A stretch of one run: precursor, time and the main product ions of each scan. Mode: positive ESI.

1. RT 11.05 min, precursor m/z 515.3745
130.116,100 147.135,22 299.219,12 313.233,12 327.246,22 345.256,8 515.371,14

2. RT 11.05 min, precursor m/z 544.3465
119.156,8 156.137,37 172.126,24 174.140,10 182.144,17 194.140,12 196.156,38 210.168,33
212.146,84 226.159,18 312.180,61 508.326,20 526.334,80 544.343,100

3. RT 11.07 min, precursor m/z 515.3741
130.116,100 147.136,22 299.219,11 313.233,12 327.246,17 345.256,7 515.372,13

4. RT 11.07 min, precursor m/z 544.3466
119.157,7 156.137,33 172.126,21 182.146,13 196.156,32 208.152,9 210.167,37 212.146,67
226.159,17 308.188,5 312.180,77 508.325,26 526.333,69 544.343,100

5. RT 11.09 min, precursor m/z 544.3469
143.145,8 156.137,37 172.126,24 182.145,17 194.141,12 196.156,46 210.168,34 212.147,91
226.159,22 312.181,97 322.201,9 508.326,28 526.334,88 544.345,100

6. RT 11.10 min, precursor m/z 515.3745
130.116,100 147.136,19 181.206,5 299.219,17 313.233,14 327.246,27 345.255,12 515.372,17

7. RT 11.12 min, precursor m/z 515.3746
130.116,100 147.136,21 163.201,4 181.207,6 198.229,6 299.219,9 310.224,5 327.247,28
345.255,11 515.374,13

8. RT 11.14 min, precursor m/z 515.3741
130.116,100 147.136,23 163.202,4 181.206,7 198.228,6 299.219,7 310.223,7 327.247,38
345.255,16 515.372,13

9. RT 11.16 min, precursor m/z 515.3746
130.116,100 147.136,21 181.207,6 198.228,6 299.219,14 310.223,7 317.228,6 327.247,34
345.255,16 515.373,13

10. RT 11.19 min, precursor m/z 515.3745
130.116,100 147.136,23 153.185,6 170.205,4 181.207,4 282.196,6 299.219,25 310.222,5
317.228,11 327.247,21 345.255,10 515.374,12

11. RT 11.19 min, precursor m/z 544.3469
119.158,10 156.138,31 172.127,21 182.145,17 194.142,11 196.156,36 212.147,76 226.159,20
240.173,7 312.181,65 462.271,14 508.325,24 526.334,100 544.344,87

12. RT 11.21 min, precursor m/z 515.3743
130.116,100 147.136,22 170.205,4 181.207,4 282.195,4 299.219,27 317.227,12 327.247,17
345.255,8 515.372,11

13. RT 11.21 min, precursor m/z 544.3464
156.137,28 172.127,26 182.143,12 194.141,12 196.156,32 210.168,23 212.147,61 226.159,13
312.181,39 322.199,12 462.270,13 508.324,30 526.334,100 544.344,66

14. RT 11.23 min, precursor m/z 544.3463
156.137,43 172.127,23 182.144,11 194.141,13 196.156,36 208.153,13 210.168,28 212.147,69
226.159,21 312.182,18 322.200,9 462.270,14 526.334,100 544.345,57

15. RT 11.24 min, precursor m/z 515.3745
130.116,100 147.136,24 156.137,5 181.206,5 198.227,4 299.220,22 317.227,12 327.247,31
515.370,17

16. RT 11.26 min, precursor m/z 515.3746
130.116,100 147.136,22 181.206,6 198.227,6 299.219,18 310.222,9 327.246,39 345.255,16
515.372,16

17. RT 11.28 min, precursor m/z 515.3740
130.116,100 147.136,24 163.203,4 198.229,8 299.220,9 310.223,10 327.247,42 345.255,23
515.370,15

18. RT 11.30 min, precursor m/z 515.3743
130.116,100 147.136,23 163.202,4 181.206,7 198.228,6 299.221,9 310.223,8 327.246,40
345.255,19 515.372,13

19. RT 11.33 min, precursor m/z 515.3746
130.116,100 147.136,21 163.202,5 181.206,6 198.229,5 299.219,18 310.223,8 327.246,38
345.255,17 515.372,14

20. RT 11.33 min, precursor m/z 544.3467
156.137,14 173.134,8 194.141,10 196.155,12 212.147,15 226.161,9 526.333,28 544.344,100

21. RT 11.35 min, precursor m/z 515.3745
130.116,100 147.136,24 181.208,5 299.219,25 327.247,26

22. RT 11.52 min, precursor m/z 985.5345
905.522,5 923.529,100 941.541,14 967.517,5 985.529,90

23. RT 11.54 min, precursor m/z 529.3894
130.116,61 144.126,74 161.146,100 187.119,5 295.225,7 313.233,47 341.260,40 359.269,17
529.387,60

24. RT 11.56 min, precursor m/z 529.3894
130.116,61 144.126,84 161.147,100 170.205,5 187.118,7 295.224,6 313.233,49 331.241,24
341.260,47 529.388,65

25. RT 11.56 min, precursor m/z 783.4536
99.126,16 123.150,22 125.165,18 137.123,60 139.138,23 149.155,21 179.155,25 263.193,100
331.208,33 407.218,23 593.346,14 625.371,19 721.449,24 783.449,27

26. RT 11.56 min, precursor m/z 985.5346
905.519,5 923.529,100 941.541,13 985.530,89

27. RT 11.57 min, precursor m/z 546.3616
156.137,18 172.126,10 174.141,12 196.155,14 212.147,23 226.159,7 546.360,100

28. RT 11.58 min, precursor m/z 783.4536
99.126,16 123.149,26 125.165,17 137.123,73 139.138,24 149.155,23 151.133,18 153.112,20
179.155,29 263.193,100 331.210,32 407.216,19 721.451,20 783.449,22

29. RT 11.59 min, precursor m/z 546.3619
156.137,16 172.126,17 174.141,13 196.156,16 212.146,22 306.206,4 360.247,3 510.340,9
546.359,100

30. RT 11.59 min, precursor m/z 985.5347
905.521,4 923.529,100 941.541,14 967.521,5 985.530,85

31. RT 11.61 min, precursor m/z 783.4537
99.126,19 109.141,28 123.150,29 137.123,75 139.138,25 149.155,24 151.133,18 153.112,18
179.155,33 263.193,100 331.209,36 407.217,21 721.449,22 783.448,24

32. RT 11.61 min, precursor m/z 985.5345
905.517,5 923.527,100 941.538,12 967.518,4 985.528,84

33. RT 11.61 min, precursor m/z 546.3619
156.137,21 172.126,12 174.141,14 196.156,14 212.146,24 226.159,10 294.207,5 510.341,9
528.349,9 546.357,100

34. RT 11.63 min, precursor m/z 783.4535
109.141,25 123.150,30 137.123,72 139.138,25 149.155,23 151.133,16 153.112,18 179.155,32
263.193,100 331.209,34 407.217,21 625.373,16 721.449,22 783.450,21

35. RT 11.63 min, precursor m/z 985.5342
905.521,5 923.529,100 941.540,12 967.519,4 985.530,78

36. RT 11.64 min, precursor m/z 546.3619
156.137,20 172.127,13 174.142,12 196.155,17 212.146,26 528.350,10 546.360,100

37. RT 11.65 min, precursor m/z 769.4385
109.141,29 113.134,35 123.150,30 137.123,100 149.156,23 153.112,34 179.155,33 189.137,24
263.193,48 331.209,37 439.242,21 457.250,43 489.275,39 675.413,21

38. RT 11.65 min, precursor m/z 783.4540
99.126,16 109.141,26 123.150,27 137.123,67 139.138,23 149.155,20 151.133,17 153.112,19
179.155,28 263.193,100 331.209,34 407.217,23 721.450,21 783.450,24

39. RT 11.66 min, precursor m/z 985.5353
905.522,5 923.531,100 941.541,13 967.523,4 985.531,82

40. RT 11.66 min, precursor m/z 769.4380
109.142,23 113.134,43 123.150,23 137.123,100 149.154,22 153.112,44 179.156,39 263.193,54
331.209,34 395.253,19 439.241,23 457.251,48 489.275,45 675.408,25

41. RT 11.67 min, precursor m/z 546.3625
119.157,4 133.166,4 156.138,22 172.127,15 174.141,15 196.156,17 212.146,26 226.159,11
344.254,4 528.349,11 546.360,100

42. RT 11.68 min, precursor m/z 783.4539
99.126,18 109.141,26 123.150,27 137.123,67 139.138,24 149.155,22 153.112,18 179.156,28
263.193,100 331.209,35 363.231,17 407.217,22 721.451,23 783.449,24

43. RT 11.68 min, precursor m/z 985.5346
905.519,5 923.530,100 941.540,12 985.531,76

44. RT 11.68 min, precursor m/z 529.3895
130.116,100 144.126,27 147.136,19 161.146,32 181.207,7 295.227,5 313.233,31 327.247,31
341.261,30 345.255,12 359.269,16 529.387,38

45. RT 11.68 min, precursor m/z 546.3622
133.166,3 156.137,17 172.127,13 174.142,14 182.145,5 196.155,16 208.154,4 210.168,15
212.146,22 226.159,12 294.209,5 510.340,9 528.351,11 546.359,100

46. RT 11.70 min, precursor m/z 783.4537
99.126,17 109.141,23 123.150,26 137.123,65 139.138,24 149.155,21 151.133,18 153.112,19
179.156,31 263.193,100 331.209,30 407.217,21 721.449,20 783.450,24

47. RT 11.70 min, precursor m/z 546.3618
133.166,4 156.137,19 172.127,12 174.141,13 194.140,6 196.156,16 208.152,5 210.167,12
212.146,23 226.159,11 294.209,5 510.341,9 528.349,10 546.359,100

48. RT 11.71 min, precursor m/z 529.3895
130.116,100 147.136,20 161.147,16 181.206,5 310.224,7 313.233,24 327.247,28 331.241,11
341.260,28 345.255,14 359.269,15 529.387,30

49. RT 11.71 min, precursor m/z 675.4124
123.150,35 137.123,68 149.155,11 151.133,33 169.138,14 179.155,13 189.137,33 235.167,48
245.186,15 263.193,27 281.200,100 331.208,66 363.232,10 515.303,10

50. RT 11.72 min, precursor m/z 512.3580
119.156,2 133.166,4 145.162,2 156.137,48 170.148,4 182.144,6 196.156,35 208.152,7
210.168,20 306.208,3 494.348,3 512.356,100

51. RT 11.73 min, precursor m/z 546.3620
156.137,18 168.133,4 172.127,12 174.141,14 182.144,5 196.156,14 208.153,5 210.167,12
212.147,24 226.159,10 294.208,5 510.340,10 528.350,10 546.359,100

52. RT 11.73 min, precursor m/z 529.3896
130.116,100 144.126,16 147.136,18 161.146,19 181.207,4 299.219,6 310.222,5 313.234,23
327.246,22 331.241,11 341.260,33 345.255,9 359.270,15 529.388,29

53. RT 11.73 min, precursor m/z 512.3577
119.157,3 131.152,3 156.137,49 182.143,5 196.156,31 208.153,7 210.168,21 224.180,2
306.208,4 494.347,3 512.355,100

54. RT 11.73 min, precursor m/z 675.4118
123.150,37 137.123,75 139.138,14 149.155,14 151.133,37 169.138,17 179.155,15 189.136,34
235.167,51 245.186,18 263.193,32 281.200,100 331.209,67 515.304,13

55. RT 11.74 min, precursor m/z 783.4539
109.141,27 123.150,32 137.123,67 139.138,27 149.155,29 151.133,22 179.155,33 263.193,100
331.209,37 407.217,24 439.241,27 625.373,20 721.448,24 783.448,29

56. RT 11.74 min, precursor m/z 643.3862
123.150,40 137.123,80 139.138,9 151.134,33 161.150,6 163.167,5 169.137,14 189.137,64
190.139,7 203.185,12 235.167,46 263.194,36 281.200,100 331.208,43

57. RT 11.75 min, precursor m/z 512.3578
119.158,2 133.166,3 156.137,47 168.133,3 170.147,3 182.144,5 194.140,3 196.156,30
208.152,7 210.168,22 224.180,2 306.207,4 494.346,3 512.355,100

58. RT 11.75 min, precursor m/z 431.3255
127.106,44 135.181,35 137.123,22 149.192,28 156.137,28 159.172,16 173.182,11 187.194,14
196.156,32 203.221,12 210.167,13 257.256,9 395.306,38 413.316,100

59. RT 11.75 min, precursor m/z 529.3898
130.116,100 144.126,13 147.136,21 161.146,15 299.219,11 313.233,24 327.247,25 331.241,12
341.261,23 345.255,10 359.270,10 529.387,28

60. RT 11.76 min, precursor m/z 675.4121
123.150,36 137.123,75 139.138,11 149.155,12 151.133,39 169.137,16 179.155,13 189.137,33
235.167,54 245.186,16 263.193,31 281.200,100 331.209,69 363.232,12

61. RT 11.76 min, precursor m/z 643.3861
123.150,40 137.123,78 139.138,8 151.133,40 169.138,17 179.155,12 189.136,58 190.140,9
203.185,11 235.167,44 245.185,17 263.193,37 281.201,100 331.209,41

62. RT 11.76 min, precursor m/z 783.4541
109.141,25 123.150,28 137.123,64 139.137,20 149.155,22 151.133,18 153.112,17 179.155,28
263.193,100 331.208,30 407.217,25 439.240,19 721.448,24 783.449,26

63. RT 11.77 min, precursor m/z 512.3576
119.156,3 133.166,3 145.161,2 156.137,50 168.133,3 170.148,3 182.144,6 196.155,34
208.152,9 210.167,22 306.207,4 494.346,4 512.355,100

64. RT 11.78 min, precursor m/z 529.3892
130.116,100 147.135,23 161.147,4 181.206,4 299.218,6 310.223,7 313.232,16 327.246,30
331.241,7 341.260,16 345.255,12 359.269,7 529.386,20

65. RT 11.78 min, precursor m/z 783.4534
109.141,25 123.150,27 137.123,62 139.137,21 149.155,20 151.133,18 179.155,27 263.192,100
331.208,35 363.231,18 407.217,21 625.370,18 721.447,23 783.449,23

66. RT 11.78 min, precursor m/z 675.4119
123.150,41 137.123,83 149.155,13 151.133,41 169.137,17 179.155,14 189.136,33 235.166,52
245.186,17 263.193,32 281.199,100 331.208,71 363.230,12 515.302,13

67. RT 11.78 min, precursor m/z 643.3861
123.150,38 125.164,10 137.123,78 138.126,9 151.133,32 169.137,13 179.154,12 189.136,58
190.140,8 203.185,9 235.167,46 263.193,37 281.200,100 331.209,37

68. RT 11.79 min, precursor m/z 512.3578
119.157,3 133.166,4 156.137,53 168.132,4 170.148,4 182.144,6 196.155,35 208.153,8
210.167,23 306.206,4 494.346,3 512.355,100

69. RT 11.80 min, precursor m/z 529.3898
130.116,100 147.135,23 299.219,4 310.221,6 313.232,16 327.246,24 331.241,9 341.260,17
345.254,11 359.269,8 529.386,21

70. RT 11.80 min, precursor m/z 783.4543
109.141,21 123.150,30 137.123,63 139.138,22 149.154,20 151.133,16 153.112,17 179.155,26
263.192,100 331.208,38 363.231,18 407.216,24 721.448,24 783.447,26

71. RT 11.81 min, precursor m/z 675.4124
123.150,36 137.123,72 149.155,12 151.133,35 169.137,14 179.155,14 189.136,32 235.167,50
245.186,17 263.193,29 281.200,100 331.208,67 363.230,11 515.303,12

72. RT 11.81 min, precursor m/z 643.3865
123.150,41 133.166,5 137.123,74 139.137,10 151.134,35 169.137,11 189.137,65 190.139,7
203.185,10 235.167,46 263.193,40 281.201,100 331.209,47

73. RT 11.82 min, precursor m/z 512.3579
119.157,3 133.166,3 145.161,3 156.137,53 168.133,4 170.148,3 182.144,6 194.141,4
196.156,35 208.153,7 210.168,22 306.207,4 494.348,3 512.356,100

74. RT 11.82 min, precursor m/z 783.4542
109.141,22 123.150,24 137.123,56 139.138,21 149.155,18 151.133,16 179.155,27 263.193,100
331.209,39 363.231,17 407.217,23 625.373,15 721.450,25 783.449,25

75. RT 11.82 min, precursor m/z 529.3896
130.116,100 147.136,24 299.220,15 313.233,14 317.228,6 327.247,15 331.241,7 341.261,16
345.255,7 359.269,7 529.387,18

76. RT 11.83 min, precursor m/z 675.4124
123.150,40 137.123,74 139.138,12 149.155,11 151.133,36 169.137,14 179.155,13 189.137,33
235.167,50 245.186,16 263.193,32 281.200,100 331.209,66 515.303,13

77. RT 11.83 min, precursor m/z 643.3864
123.150,38 125.129,9 137.123,71 139.138,8 151.134,38 169.138,14 179.156,10 189.137,59
203.185,10 235.168,43 263.193,37 281.200,100 331.210,48 515.304,7

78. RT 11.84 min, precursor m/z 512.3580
119.157,3 133.167,3 145.161,2 156.137,54 168.133,4 170.148,4 182.144,6 196.156,38
208.153,8 210.168,23 224.182,2 306.206,4 494.347,4 512.356,100

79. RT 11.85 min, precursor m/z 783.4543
109.141,23 123.150,27 137.123,64 139.138,20 149.155,19 151.133,18 179.155,28 263.193,100
331.209,40 363.232,17 407.217,22 625.373,17 721.449,22 783.449,25

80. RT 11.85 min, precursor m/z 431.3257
127.107,37 133.166,27 135.180,28 137.124,24 147.176,25 149.191,25 159.172,20 187.195,9
196.156,9 203.221,10 287.227,11 395.306,34 413.315,100 431.323,36

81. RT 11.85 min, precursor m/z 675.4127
123.150,34 137.123,72 149.155,12 151.133,36 169.138,13 179.155,15 189.136,31 235.167,51
245.186,16 263.193,29 281.200,100 331.208,70 363.231,12 515.303,12

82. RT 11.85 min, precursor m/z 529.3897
130.116,100 147.136,24 299.219,14 313.233,9 317.228,8 327.247,18 341.260,17 345.255,7
359.269,7 529.386,19

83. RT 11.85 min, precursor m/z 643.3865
123.150,38 125.128,10 137.123,64 139.138,8 151.134,30 169.138,15 179.155,9 189.137,54
203.185,10 235.167,47 245.186,16 263.192,35 281.200,100 331.209,42

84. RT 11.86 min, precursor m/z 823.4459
761.442,100 762.445,42 779.452,12 823.440,34

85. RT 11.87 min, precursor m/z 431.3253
99.126,21 119.156,24 127.106,42 133.166,22 135.181,35 137.123,25 145.161,16 147.176,26
149.191,25 159.172,17 203.221,12 395.306,37 413.315,100 431.323,33

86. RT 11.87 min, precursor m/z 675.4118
123.150,33 137.123,68 149.155,12 151.133,34 169.137,14 179.155,12 189.136,31 235.167,49
245.185,15 263.192,29 281.200,100 282.203,17 331.208,70 515.303,12

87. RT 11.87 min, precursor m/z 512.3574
131.151,3 156.136,47 168.132,3 182.144,5 196.155,34 208.152,7 210.167,22 224.180,2
306.207,4 494.345,4 512.355,100

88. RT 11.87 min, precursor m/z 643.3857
123.150,39 125.128,11 137.123,70 149.154,13 151.133,34 169.138,14 179.155,10 189.136,54
203.185,9 235.167,44 245.186,15 263.193,35 281.200,100 331.208,40

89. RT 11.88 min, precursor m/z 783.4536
109.141,30 123.150,57 137.123,59 139.138,26 149.155,30 151.133,38 179.155,47 245.186,25
263.192,100 281.200,58 331.208,35 343.192,48 407.215,22 439.240,83

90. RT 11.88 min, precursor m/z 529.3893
130.116,100 147.136,23 299.218,9 313.232,11 327.246,17 341.260,21 359.270,10 529.386,19

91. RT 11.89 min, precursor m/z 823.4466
761.443,100 762.446,42 779.453,11 823.441,32

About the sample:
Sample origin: Streptomyces sp.
Run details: strain: SCSIO 001680 (strain 63); medium: R5A; method: positive mode LC-MS/MS; material: culture supernatant and cell pellet extract; time: 6 days
Data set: Streptomyces sp. SCSIO 001680 associated with nudibranch
MassIVE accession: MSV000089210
